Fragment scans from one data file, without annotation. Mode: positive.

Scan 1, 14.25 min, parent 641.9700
{461.118 <24>; 512.258 <37>; 521.011 <25>; 525.327 <22>; 526.333 <18>; 527.374 <19>; 543.121 <18>; 567.185 <23>; 569.259 <24>; 579.432 <20>; 581.269 <29>; 597.312 <46>; 598.306 <19>; 614.370 <22>; 622.522 <51>; 623.366 <100>; 624.157 <93>; 625.218 <37>}

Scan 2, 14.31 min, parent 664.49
{501.348 <17>; 517.215 <14>; 527.244 <29>; 543.237 <20>; 545.256 <15>; 547.260 <12>; 548.392 <17>; 589.193 <15>; 591.066 <29>; 603.573 <21>; 605.388 <14>; 607.227 <17>; 619.309 <25>; 620.284 <18>; 627.187 <15>; 645.336 <100>; 646.329 <61>; 647.273 <31>}

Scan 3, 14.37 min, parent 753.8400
{411.040 <18>; 429.285 <58>; 571.234 <19>; 574.223 <17>; 588.829 <19>; 591.100 <30>; 593.224 <29>; 607.221 <21>; 622.047 <18>; 679.203 <22>; 693.356 <18>; 694.303 <19>; 708.227 <18>; 709.295 <44>; 710.410 <18>; 734.328 <24>; 735.295 <100>; 736.263 <82>}

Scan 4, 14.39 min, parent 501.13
{338.169 <14>; 352.168 <12>; 353.205 <14>; 368.091 <15>; 369.270 <13>; 372.170 <15>; 380.231 <15>; 385.367 <19>; 387.236 <18>; 426.261 <16>; 440.225 <12>; 456.179 <25>; 457.213 <17>; 464.207 <15>; 482.281 <100>; 483.255 <67>; 484.146 <17>; 491.428 <18>}

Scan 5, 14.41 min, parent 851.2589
{347.191 <9>; 348.300 <9>; 509.249 <30>; 510.249 <40>; 527.292 <27>; 528.240 <39>; 630.197 <7>; 671.235 <14>; 672.233 <61>; 673.320 <10>; 689.317 <26>; 690.331 <83>; 691.427 <17>; 732.304 <8>; 791.657 <16>; 792.370 <100>; 793.354 <15>; 834.333 <17>}

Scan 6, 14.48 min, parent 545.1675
{364.070 <21>; 381.465 <12>; 382.255 <18>; 383.180 <13>; 397.124 <17>; 398.126 <12>; 412.374 <12>; 416.216 <17>; 424.294 <11>; 429.323 <12>; 484.176 <19>; 500.365 <25>; 501.299 <16>; 509.352 <11>; 526.289 <100>; 527.265 <59>; 528.163 <37>; 543.607 <11>}

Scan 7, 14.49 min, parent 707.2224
{518.359 <16>; 526.179 <16>; 527.117 <20>; 543.177 <20>; 544.224 <30>; 545.236 <23>; 559.181 <18>; 560.164 <20>; 631.381 <19>; 646.271 <28>; 647.473 <16>; 662.346 <21>; 663.391 <29>; 687.431 <59>; 688.383 <100>; 689.307 <70>; 690.279 <20>; 697.392 <17>}

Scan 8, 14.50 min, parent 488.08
{325.389 <14>; 356.320 <10>; 359.199 <14>; 367.243 <13>; 369.081 <11>; 373.115 <12>; 374.277 <13>; 403.213 <12>; 427.236 <21>; 428.147 <14>; 443.304 <25>; 444.268 <15>; 445.271 <11>; 451.361 <12>; 469.245 <100>; 470.237 <56>; 471.151 <15>; 478.106 <27>}

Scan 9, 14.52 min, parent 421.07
{233.133 <12>; 241.184 <100>; 246.011 <15>; 287.080 <72>; 301.193 <11>; 304.226 <19>; 323.356 <10>; 330.377 <13>; 360.222 <13>; 361.090 <12>; 376.266 <12>; 377.227 <15>; 385.240 <10>; 402.196 <67>; 403.187 <58>; 404.135 <28>; 411.096 <21>; 412.075 <11>}

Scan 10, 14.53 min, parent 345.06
{163.030 <11>; 175.211 <19>; 197.191 <16>; 213.241 <17>; 228.146 <31>; 245.272 <19>; 246.058 <53>; 255.120 <20>; 264.214 <38>; 284.320 <11>; 285.272 <17>; 300.358 <14>; 310.296 <12>; 326.208 <71>; 327.234 <100>; 328.230 <49>; 335.164 <12>; 336.399 <14>}

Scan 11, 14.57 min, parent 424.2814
{140.119 <11>; 237.104 <100>; 243.155 <9>; 265.205 <26>; 266.218 <36>; 277.144 <7>; 282.247 <13>; 310.193 <12>; 339.158 <7>; 363.122 <7>; 365.111 <9>; 378.331 <9>; 379.294 <7>; 387.253 <14>; 405.220 <38>; 406.225 <32>; 407.155 <11>; 415.198 <7>}

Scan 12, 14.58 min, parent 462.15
{292.082 <11>; 299.318 <11>; 314.191 <24>; 332.115 <10>; 333.238 <13>; 344.212 <11>; 346.248 <11>; 347.344 <11>; 401.224 <17>; 402.162 <13>; 417.189 <20>; 418.170 <11>; 419.249 <12>; 425.255 <18>; 426.299 <15>; 443.304 <100>; 444.302 <65>; 445.260 <15>}

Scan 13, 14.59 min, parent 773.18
{367.107 <14>; 430.138 <14>; 593.364 <14>; 625.150 <17>; 641.247 <15>; 673.359 <17>; 682.202 <14>; 696.788 <14>; 698.912 <23>; 711.264 <23>; 713.249 <15>; 727.339 <18>; 728.349 <22>; 729.239 <26>; 741.908 <15>; 754.235 <95>; 755.322 <100>; 756.328 <38>}

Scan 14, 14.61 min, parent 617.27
{369.111 <13>; 454.338 <12>; 455.456 <13>; 488.356 <13>; 501.327 <17>; 542.148 <18>; 543.143 <14>; 556.531 <22>; 557.291 <100>; 558.264 <36>; 559.180 <14>; 572.225 <25>; 573.090 <16>; 580.370 <14>; 586.987 <13>; 598.160 <72>; 599.132 <66>; 600.180 <27>}

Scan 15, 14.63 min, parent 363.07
{215.994 <11>; 216.935 <12>; 230.149 <18>; 244.108 <10>; 248.148 <12>; 262.021 <67>; 264.135 <10>; 272.257 <23>; 273.192 <100>; 303.150 <10>; 317.313 <10>; 318.199 <18>; 319.286 <12>; 344.181 <43>; 345.258 <61>; 346.244 <28>; 352.996 <17>; 354.089 <23>}

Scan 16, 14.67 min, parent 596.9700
{353.377 <28>; 425.202 <26>; 426.126 <21>; 434.311 <50>; 449.377 <16>; 467.471 <21>; 496.218 <19>; 506.171 <27>; 507.013 <20>; 515.210 <58>; 516.039 <20>; 522.228 <18>; 552.188 <29>; 553.234 <16>; 566.256 <29>; 578.210 <100>; 579.274 <59>; 580.127 <48>}

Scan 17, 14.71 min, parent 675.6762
{387.238 <23>; 434.164 <22>; 514.431 <23>; 515.457 <28>; 548.273 <20>; 557.422 <19>; 561.267 <16>; 577.156 <33>; 587.252 <21>; 603.058 <27>; 603.941 <16>; 616.362 <20>; 632.382 <31>; 646.414 <16>; 658.286 <93>; 659.257 <100>; 660.239 <43>; 661.142 <25>}

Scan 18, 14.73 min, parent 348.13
{147.120 <14>; 185.028 <78>; 201.209 <10>; 227.096 <24>; 232.172 <23>; 246.049 <14>; 247.040 <14>; 247.987 <36>; 257.121 <10>; 287.209 <18>; 301.207 <13>; 303.135 <15>; 304.145 <14>; 311.306 <11>; 319.309 <19>; 329.136 <100>; 330.183 <59>; 331.263 <14>}

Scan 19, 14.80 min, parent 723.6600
{381.180 <17>; 543.148 <30>; 560.716 <17>; 575.160 <19>; 576.076 <22>; 592.195 <16>; 594.292 <22>; 603.192 <21>; 633.132 <19>; 662.199 <18>; 663.134 <19>; 678.244 <19>; 679.285 <31>; 680.291 <30>; 688.281 <17>; 704.259 <63>; 705.328 <100>; 706.261 <63>}

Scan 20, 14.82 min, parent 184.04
{123.139 <4>; 124.147 <2>; 125.100 <4>; 137.134 <7>; 139.095 <4>; 140.074 <21>; 141.104 <2>; 142.103 <5>; 153.160 <4>; 155.178 <3>; 161.842 <2>; 165.045 <25>; 166.186 <100>; 167.159 <5>; 175.170 <2>}

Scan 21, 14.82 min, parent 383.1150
{203.029 <92>; 204.180 <90>; 237.286 <13>; 252.225 <13>; 255.148 <11>; 269.227 <10>; 271.187 <10>; 284.100 <12>; 286.118 <18>; 287.147 <15>; 294.149 <15>; 324.156 <18>; 325.140 <23>; 340.243 <13>; 366.148 <100>; 367.211 <75>; 368.259 <36>; 375.440 <19>}

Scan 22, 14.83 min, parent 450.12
{222.952 <36>; 269.035 <18>; 288.230 <15>; 330.137 <65>; 332.107 <14>; 342.291 <14>; 360.032 <22>; 365.236 <21>; 381.149 <48>; 389.306 <18>; 390.109 <100>; 402.959 <100>; 404.063 <13>; 414.286 <27>; 431.211 <38>; 432.229 <66>; 433.217 <19>; 440.085 <13>}

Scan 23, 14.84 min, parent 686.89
{434.202 <32>; 531.801 <14>; 556.124 <14>; 569.229 <20>; 570.404 <21>; 597.075 <14>; 605.356 <16>; 614.373 <21>; 626.227 <18>; 627.289 <14>; 628.255 <16>; 641.283 <22>; 642.288 <34>; 643.262 <24>; 667.481 <100>; 668.313 <72>; 669.257 <54>; 670.052 <25>}

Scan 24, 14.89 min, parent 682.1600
{519.356 <21>; 534.128 <19>; 552.269 <17>; 553.419 <19>; 563.017 <18>; 597.377 <19>; 599.595 <18>; 605.058 <17>; 607.081 <30>; 608.115 <20>; 609.092 <23>; 636.660 <21>; 637.383 <23>; 638.165 <18>; 650.972 <22>; 663.229 <98>; 664.196 <100>; 665.274 <40>}

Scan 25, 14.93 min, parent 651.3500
{308.167 <39>; 459.250 <15>; 488.096 <16>; 489.305 <49>; 503.280 <37>; 529.995 <23>; 535.309 <17>; 560.338 <18>; 575.126 <17>; 576.116 <18>; 590.372 <23>; 591.305 <16>; 606.246 <47>; 607.270 <28>; 620.555 <14>; 632.217 <91>; 633.275 <100>; 634.202 <33>}

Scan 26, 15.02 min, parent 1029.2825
{705.311 <6>; 706.167 <10>; 850.276 <11>; 851.478 <4>; 852.532 <3>; 867.379 <6>; 868.302 <26>; 869.300 <14>; 909.472 <3>; 910.363 <4>; 940.367 <5>; 970.274 <100>; 971.301 <29>; 972.284 <8>; 986.005 <3>; 987.199 <3>; 1012.422 <7>; 1013.322 <6>}

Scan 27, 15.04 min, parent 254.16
{165.110 <4>; 166.195 <3>; 193.062 <3>; 194.212 <79>; 195.182 <100>; 196.180 <6>; 208.228 <2>; 209.198 <4>; 211.068 <4>; 212.171 <4>; 220.203 <5>; 235.153 <5>; 236.269 <11>; 237.223 <39>; 238.204 <3>}

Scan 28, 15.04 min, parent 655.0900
{454.420 <15>; 492.381 <18>; 510.214 <20>; 523.525 <15>; 536.210 <15>; 554.200 <24>; 565.372 <15>; 579.950 <14>; 582.261 <26>; 583.314 <18>; 594.170 <14>; 595.253 <38>; 596.318 <100>; 610.486 <35>; 611.247 <19>; 636.249 <100>; 637.346 <92>; 638.275 <27>}

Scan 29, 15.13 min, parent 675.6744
{527.268 <15>; 545.225 <15>; 559.165 <14>; 561.179 <12>; 574.497 <13>; 575.184 <35>; 576.141 <15>; 603.077 <12>; 615.306 <14>; 629.577 <16>; 630.679 <28>; 631.580 <15>; 638.150 <14>; 644.324 <12>; 656.249 <55>; 657.128 <100>; 658.222 <58>; 659.203 <13>}

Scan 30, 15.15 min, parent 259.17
{104.135 <36>; 127.170 <7>; 129.053 <27>; 141.181 <25>; 157.819 <6>; 169.153 <7>; 185.066 <6>; 195.144 <7>; 197.147 <8>; 199.239 <15>; 200.207 <9>; 213.238 <23>; 214.201 <28>; 215.207 <8>; 223.194 <13>; 240.153 <42>; 241.147 <100>; 242.114 <42>}

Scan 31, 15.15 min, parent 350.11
{188.064 <15>; 221.031 <18>; 229.163 <11>; 230.123 <57>; 237.205 <12>; 259.156 <10>; 260.233 <12>; 288.174 <18>; 289.069 <21>; 290.129 <44>; 304.290 <12>; 305.222 <15>; 306.308 <20>; 307.217 <13>; 314.097 <21>; 331.202 <51>; 332.191 <100>; 333.317 <19>}

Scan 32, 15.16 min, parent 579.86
{433.242 <15>; 450.144 <16>; 459.258 <14>; 464.324 <17>; 478.386 <14>; 479.196 <15>; 505.050 <16>; 506.311 <15>; 519.167 <19>; 520.323 <20>; 535.320 <39>; 536.223 <18>; 543.122 <19>; 544.136 <14>; 549.331 <17>; 561.248 <100>; 562.265 <79>; 570.602 <16>}

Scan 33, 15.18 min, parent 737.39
{527.358 <14>; 557.038 <16>; 590.277 <32>; 608.164 <15>; 616.338 <14>; 617.173 <15>; 662.111 <14>; 663.279 <25>; 676.263 <23>; 677.188 <17>; 678.231 <14>; 691.800 <16>; 692.498 <20>; 693.279 <18>; 701.319 <18>; 718.208 <66>; 719.286 <100>; 720.403 <34>}

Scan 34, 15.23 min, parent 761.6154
{419.058 <28>; 581.159 <23>; 589.530 <22>; 598.320 <22>; 599.440 <28>; 614.028 <23>; 641.152 <24>; 670.412 <23>; 671.272 <21>; 680.582 <21>; 701.103 <21>; 716.191 <23>; 717.527 <41>; 725.431 <23>; 730.484 <23>; 742.312 <59>; 743.302 <100>; 744.325 <62>}

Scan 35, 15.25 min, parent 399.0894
{221.106 <21>; 246.122 <16>; 250.158 <15>; 251.205 <19>; 265.118 <13>; 266.163 <18>; 267.181 <13>; 268.175 <85>; 269.186 <14>; 271.207 <14>; 301.243 <15>; 340.304 <14>; 343.146 <13>; 356.205 <14>; 357.203 <13>; 382.192 <60>; 383.211 <100>; 384.146 <34>}

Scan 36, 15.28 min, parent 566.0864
{433.220 <18>; 437.283 <24>; 445.434 <19>; 450.062 <26>; 451.278 <22>; 466.218 <18>; 467.086 <17>; 491.224 <22>; 504.816 <32>; 506.072 <41>; 521.059 <29>; 522.202 <21>; 523.195 <19>; 529.456 <36>; 535.325 <20>; 547.119 <100>; 548.235 <83>; 549.292 <25>}

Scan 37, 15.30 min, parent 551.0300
{208.063 <43>; 388.331 <12>; 420.274 <13>; 421.252 <15>; 422.298 <16>; 430.228 <22>; 435.346 <20>; 436.311 <14>; 451.233 <13>; 490.099 <19>; 491.321 <15>; 506.209 <20>; 507.166 <14>; 514.205 <18>; 531.572 <19>; 532.260 <100>; 533.219 <46>; 534.368 <21>}

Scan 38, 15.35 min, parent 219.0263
{118.081 <4>; 120.114 <9>; 126.137 <7>; 130.152 <6>; 144.137 <4>; 145.123 <5>; 147.928 <18>; 155.177 <5>; 157.176 <5>; 158.090 <10>; 159.129 <3>; 160.034 <4>; 175.213 <53>; 176.103 <5>; 182.179 <3>; 184.227 <7>; 200.170 <48>; 201.158 <100>}

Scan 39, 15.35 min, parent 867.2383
{361.782 <6>; 525.337 <6>; 543.256 <17>; 554.143 <5>; 624.343 <4>; 687.230 <14>; 688.266 <7>; 705.172 <62>; 706.117 <6>; 747.258 <8>; 791.502 <4>; 807.315 <100>; 808.348 <20>; 822.261 <5>; 847.489 <13>; 848.451 <14>; 849.226 <14>; 850.038 <7>}

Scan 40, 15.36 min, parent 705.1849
{362.140 <30>; 363.171 <20>; 444.413 <28>; 459.225 <16>; 524.320 <16>; 525.188 <38>; 537.368 <17>; 543.183 <67>; 544.224 <21>; 557.245 <20>; 587.336 <18>; 630.119 <21>; 645.298 <37>; 646.368 <17>; 685.561 <17>; 686.497 <76>; 687.355 <100>; 688.392 <37>}

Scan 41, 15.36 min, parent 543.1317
{296.255 <14>; 362.153 <32>; 363.131 <30>; 381.301 <40>; 415.301 <12>; 423.189 <14>; 426.352 <13>; 427.303 <13>; 428.425 <13>; 452.515 <12>; 482.266 <14>; 483.100 <17>; 498.279 <15>; 499.158 <12>; 507.401 <13>; 524.234 <67>; 525.197 <100>; 526.302 <26>}

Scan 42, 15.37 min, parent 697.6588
{527.179 <84>; 549.001 <16>; 576.220 <22>; 578.991 <21>; 596.965 <15>; 624.107 <26>; 636.147 <18>; 637.116 <20>; 638.019 <16>; 652.402 <43>; 653.247 <30>; 654.405 <20>; 660.339 <18>; 666.383 <16>; 678.186 <77>; 679.195 <100>; 680.187 <40>; 681.270 <21>}

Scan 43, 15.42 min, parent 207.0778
{84.120 <7>; 109.135 <2>; 122.092 <7>; 122.998 <16>; 135.097 <6>; 146.093 <7>; 147.062 <18>; 158.094 <3>; 160.171 <8>; 162.075 <16>; 163.138 <6>; 171.018 <4>; 180.100 <4>; 184.185 <7>; 186.068 <11>; 188.129 <39>; 189.122 <100>; 190.146 <10>}

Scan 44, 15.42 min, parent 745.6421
{527.415 <19>; 543.225 <19>; 559.258 <18>; 582.223 <19>; 583.401 <36>; 598.136 <20>; 613.308 <18>; 625.095 <26>; 645.329 <17>; 671.116 <26>; 684.640 <26>; 700.411 <41>; 701.382 <37>; 702.487 <35>; 708.498 <20>; 726.447 <91>; 727.360 <100>; 728.261 <62>}

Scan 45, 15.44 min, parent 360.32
{129.159 <18>; 147.153 <14>; 194.232 <29>; 213.160 <20>; 228.182 <23>; 246.201 <21>; 247.206 <14>; 270.150 <17>; 282.198 <22>; 299.050 <14>; 300.213 <24>; 313.260 <18>; 316.251 <14>; 317.330 <15>; 324.342 <17>; 341.168 <92>; 342.200 <100>; 343.196 <45>}

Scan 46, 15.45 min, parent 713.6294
{327.231 <36>; 438.283 <33>; 439.312 <13>; 553.180 <20>; 567.124 <38>; 585.335 <21>; 597.060 <15>; 625.046 <15>; 640.190 <14>; 655.142 <17>; 670.265 <39>; 671.167 <16>; 672.015 <13>; 696.196 <100>; 697.182 <66>; 698.140 <38>; 699.088 <27>; 705.738 <15>}

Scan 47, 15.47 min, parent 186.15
{113.068 <2>; 138.126 <2>; 142.184 <11>; 150.898 <6>; 157.086 <5>; 158.061 <5>; 165.084 <2>; 167.113 <26>; 168.078 <100>; 169.130 <62>; 177.135 <3>}

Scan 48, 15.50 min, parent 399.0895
{211.245 <7>; 218.148 <8>; 219.201 <13>; 229.158 <10>; 247.208 <12>; 250.146 <64>; 251.162 <8>; 265.054 <100>; 279.081 <7>; 298.134 <28>; 308.145 <7>; 309.260 <12>; 339.176 <7>; 354.165 <8>; 380.188 <28>; 381.215 <41>; 382.097 <27>; 389.183 <7>}

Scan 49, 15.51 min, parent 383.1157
{217.234 <25>; 218.268 <16>; 233.185 <17>; 248.074 <14>; 251.165 <14>; 283.345 <14>; 290.109 <17>; 300.285 <17>; 320.016 <15>; 321.070 <18>; 334.269 <15>; 336.073 <14>; 344.119 <19>; 345.293 <17>; 362.211 <100>; 363.198 <64>; 364.207 <45>; 370.953 <18>}

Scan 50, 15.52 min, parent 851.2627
{347.216 <21>; 365.141 <9>; 467.317 <8>; 509.241 <58>; 510.400 <14>; 527.223 <68>; 528.264 <16>; 629.294 <8>; 671.279 <65>; 672.379 <22>; 689.291 <100>; 690.263 <37>; 731.272 <11>; 732.294 <4>; 791.319 <97>; 792.273 <35>; 833.338 <13>; 834.342 <8>}

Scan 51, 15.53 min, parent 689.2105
{346.063 <5>; 347.169 <37>; 348.268 <4>; 365.204 <28>; 366.291 <3>; 467.245 <7>; 509.252 <82>; 510.335 <14>; 527.207 <100>; 528.210 <21>; 569.294 <7>; 570.290 <3>; 599.267 <3>; 629.305 <58>; 630.384 <15>; 670.522 <4>; 671.365 <18>; 672.357 <6>}

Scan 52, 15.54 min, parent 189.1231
{112.119 <83>; 129.062 <96>; 130.121 <12>; 154.177 <18>; 172.115 <100>}

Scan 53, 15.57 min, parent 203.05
{71.879 <3>; 113.138 <12>; 115.142 <4>; 131.105 <3>; 132.155 <27>; 135.968 <3>; 143.149 <40>; 146.066 <5>; 154.952 <2>; 157.136 <19>; 158.153 <44>; 160.100 <3>; 162.051 <3>; 176.172 <3>; 183.118 <17>; 184.188 <18>; 185.191 <100>}

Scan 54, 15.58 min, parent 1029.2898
{543.222 <3>; 687.358 <3>; 705.241 <13>; 807.267 <2>; 849.352 <11>; 867.250 <45>; 868.324 <5>; 909.258 <5>; 969.255 <100>; 970.311 <21>; 1010.488 <2>; 1011.271 <4>; 1012.045 <3>}

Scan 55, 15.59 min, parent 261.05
{80.922 <6>; 129.167 <60>; 130.064 <9>; 147.126 <25>; 148.190 <25>; 171.089 <8>; 172.203 <15>; 192.117 <6>; 200.202 <10>; 201.195 <8>; 215.267 <7>; 217.156 <7>; 225.247 <7>; 226.141 <6>; 242.196 <44>; 243.138 <100>; 244.137 <59>; 251.285 <12>}

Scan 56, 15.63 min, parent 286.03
{140.122 <100>; 166.157 <8>; 186.092 <16>; 212.210 <13>; 224.092 <17>; 225.235 <8>; 226.182 <18>; 227.099 <21>; 240.054 <8>; 241.081 <7>; 242.081 <7>; 250.314 <8>; 251.138 <16>; 257.158 <17>; 267.114 <41>; 268.171 <62>; 269.204 <39>; 276.974 <8>}

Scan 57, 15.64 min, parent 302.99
{122.955 <16>; 129.149 <14>; 147.115 <8>; 171.223 <15>; 213.199 <13>; 242.267 <6>; 243.190 <7>; 245.150 <6>; 256.899 <100>; 258.064 <6>; 260.183 <5>; 266.112 <5>; 284.216 <20>; 285.177 <67>; 286.322 <10>; 287.341 <10>; 292.865 <5>; 293.931 <9>}

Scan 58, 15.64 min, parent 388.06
{208.136 <14>; 226.169 <18>; 242.174 <10>; 257.118 <14>; 260.298 <19>; 270.218 <33>; 271.303 <17>; 288.134 <19>; 297.993 <22>; 327.171 <16>; 328.121 <19>; 343.188 <15>; 344.135 <17>; 352.279 <15>; 369.225 <56>; 370.178 <100>; 371.141 <33>; 378.966 <16>}

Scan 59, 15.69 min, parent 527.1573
{185.163 <4>; 203.158 <4>; 305.259 <5>; 346.171 <3>; 347.176 <84>; 348.276 <10>; 365.223 <100>; 366.181 <14>; 407.171 <6>; 437.296 <3>; 466.153 <3>; 467.186 <49>; 468.266 <7>; 479.333 <2>; 483.174 <2>; 508.221 <6>; 509.250 <44>; 510.228 <13>}

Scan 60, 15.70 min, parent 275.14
{129.111 <18>; 156.104 <73>; 157.159 <86>; 158.182 <52>; 175.166 <53>; 184.107 <13>; 190.981 <15>; 193.244 <15>; 215.183 <36>; 227.994 <73>; 229.134 <23>; 238.224 <14>; 239.191 <17>; 256.163 <83>; 257.198 <100>; 258.291 <51>; 259.198 <18>; 265.280 <37>}

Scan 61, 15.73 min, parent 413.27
{232.075 <18>; 232.997 <25>; 246.136 <18>; 298.261 <19>; 299.132 <18>; 301.203 <62>; 322.343 <29>; 323.180 <18>; 352.235 <24>; 353.241 <30>; 368.183 <21>; 369.170 <17>; 377.332 <14>; 394.164 <67>; 395.199 <100>; 396.193 <32>; 403.130 <15>; 403.987 <14>}

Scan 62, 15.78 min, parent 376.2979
{128.992 <18>; 171.095 <31>; 214.142 <15>; 230.200 <28>; 243.263 <15>; 246.228 <18>; 247.147 <17>; 259.129 <17>; 285.182 <18>; 313.278 <16>; 316.196 <25>; 331.157 <39>; 332.284 <25>; 340.188 <18>; 357.219 <100>; 358.278 <91>; 359.216 <65>; 367.689 <16>}

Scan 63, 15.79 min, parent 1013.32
{347.284 <13>; 509.187 <36>; 510.323 <9>; 527.259 <24>; 629.287 <8>; 671.290 <42>; 672.323 <16>; 689.283 <60>; 690.418 <19>; 791.273 <8>; 833.249 <49>; 834.381 <21>; 851.320 <85>; 852.297 <41>; 893.455 <10>; 953.360 <100>; 954.370 <53>; 995.374 <10>}

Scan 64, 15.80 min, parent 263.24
{145.158 <28>; 146.118 <29>; 147.082 <14>; 203.117 <17>; 216.165 <10>; 217.108 <27>; 219.225 <14>; 220.277 <8>; 226.086 <11>; 227.111 <8>; 234.171 <10>; 235.180 <7>; 244.116 <67>; 245.099 <100>; 246.188 <23>; 247.208 <8>; 253.282 <12>; 254.016 <12>}

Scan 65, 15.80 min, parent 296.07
{140.076 <4>; 156.142 <12>; 162.107 <25>; 166.202 <4>; 182.168 <7>; 206.131 <3>; 235.132 <2>; 236.068 <3>; 237.144 <100>; 249.066 <6>; 250.174 <3>; 252.234 <2>; 259.160 <10>; 260.199 <3>; 266.028 <2>; 277.163 <27>; 278.216 <23>; 279.208 <6>}

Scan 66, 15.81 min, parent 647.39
{466.221 <12>; 484.383 <16>; 515.370 <17>; 526.271 <16>; 531.233 <13>; 572.149 <13>; 573.200 <12>; 588.012 <16>; 601.621 <13>; 602.326 <27>; 603.120 <13>; 610.277 <25>; 612.212 <15>; 616.087 <14>; 628.168 <100>; 629.261 <72>; 630.242 <23>; 637.127 <17>}

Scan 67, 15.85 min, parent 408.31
{221.158 <19>; 245.143 <21>; 246.124 <17>; 249.255 <16>; 250.221 <36>; 266.226 <32>; 278.204 <37>; 292.198 <16>; 293.208 <15>; 310.292 <13>; 324.362 <14>; 347.179 <32>; 348.049 <18>; 362.355 <25>; 372.229 <21>; 389.210 <68>; 390.167 <100>; 391.188 <21>}

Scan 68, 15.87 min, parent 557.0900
{214.100 <14>; 376.099 <26>; 409.326 <18>; 425.214 <14>; 427.265 <14>; 436.295 <16>; 437.209 <14>; 439.368 <16>; 481.210 <16>; 496.134 <14>; 498.212 <37>; 499.305 <17>; 512.156 <20>; 513.241 <20>; 538.314 <85>; 539.279 <100>; 540.195 <26>; 547.051 <22>}

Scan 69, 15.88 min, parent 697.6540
{529.208 <15>; 536.246 <21>; 543.295 <16>; 552.300 <22>; 569.411 <20>; 583.307 <16>; 608.413 <17>; 624.133 <16>; 637.046 <19>; 638.039 <17>; 640.183 <17>; 641.420 <55>; 654.183 <32>; 655.367 <53>; 680.332 <100>; 681.378 <83>; 682.200 <40>; 683.286 <24>}

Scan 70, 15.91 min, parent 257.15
{140.183 <100>; 165.996 <2>; 167.049 <8>; 211.138 <3>; 213.201 <6>; 214.169 <3>; 238.154 <7>; 239.119 <25>; 240.139 <6>}

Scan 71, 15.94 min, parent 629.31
{305.235 <19>; 466.019 <25>; 467.209 <21>; 481.119 <19>; 500.257 <15>; 508.030 <23>; 509.288 <28>; 510.332 <13>; 515.519 <11>; 528.195 <30>; 555.111 <14>; 568.247 <19>; 569.267 <22>; 584.129 <32>; 593.265 <14>; 610.272 <100>; 611.272 <64>; 612.333 <19>}

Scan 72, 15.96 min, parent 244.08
{112.133 <12>; 153.191 <3>; 175.157 <5>; 183.140 <3>; 184.210 <9>; 185.192 <15>; 198.189 <9>; 199.193 <6>; 200.121 <9>; 209.098 <11>; 213.248 <3>; 215.192 <4>; 225.083 <39>; 226.167 <100>; 227.185 <46>; 228.170 <8>; 234.999 <8>; 236.067 <2>}

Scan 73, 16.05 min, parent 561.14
{392.118 <14>; 398.283 <13>; 432.214 <16>; 443.298 <15>; 445.411 <15>; 459.716 <16>; 472.151 <13>; 486.167 <23>; 488.152 <14>; 500.176 <16>; 501.224 <20>; 502.209 <18>; 516.188 <38>; 517.137 <15>; 542.191 <100>; 543.199 <76>; 544.151 <69>; 551.198 <18>}

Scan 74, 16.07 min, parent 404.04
{217.113 <17>; 230.016 <17>; 242.081 <26>; 246.089 <13>; 286.182 <17>; 288.255 <24>; 313.020 <13>; 313.950 <22>; 342.412 <11>; 343.257 <17>; 344.212 <21>; 359.340 <14>; 360.209 <19>; 367.230 <12>; 368.190 <14>; 385.208 <98>; 386.213 <100>; 387.102 <24>}

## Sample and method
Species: Bacillus
Mass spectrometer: LTQ FT
Run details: method: nanoDESI LTQ FT; material: bacterial colony
Title: MS/MS networking guided analysis of molecule and gene cluster families - Figure 1
MassIVE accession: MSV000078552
